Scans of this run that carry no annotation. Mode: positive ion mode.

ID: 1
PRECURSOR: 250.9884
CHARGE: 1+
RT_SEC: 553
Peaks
137.0462,2
196.9655,3
223.9768,100
250.9877,62

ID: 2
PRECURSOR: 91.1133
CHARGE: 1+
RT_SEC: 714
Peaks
44.0478,10
46.0556,71
46.0632,100
73.0843,4
91.1129,20

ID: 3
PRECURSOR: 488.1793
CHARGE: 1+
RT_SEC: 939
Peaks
112.0733,26
144.9928,100
234.0769,88

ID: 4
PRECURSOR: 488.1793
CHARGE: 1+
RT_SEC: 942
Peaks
112.0736,17
144.9927,100
145.0573,1
234.0766,73

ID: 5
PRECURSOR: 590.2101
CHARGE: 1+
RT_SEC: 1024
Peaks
112.0726,12
144.9926,55
186.0749,1
234.0771,100

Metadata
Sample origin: Mus musculus
MS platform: Agilent 6545 series quadrupole
Preparation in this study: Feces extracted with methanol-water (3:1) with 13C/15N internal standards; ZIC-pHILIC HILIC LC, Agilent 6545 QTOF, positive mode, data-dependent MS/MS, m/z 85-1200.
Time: day 8
Strain: C57BL/6
Material: feces
Mouse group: B
Dataset: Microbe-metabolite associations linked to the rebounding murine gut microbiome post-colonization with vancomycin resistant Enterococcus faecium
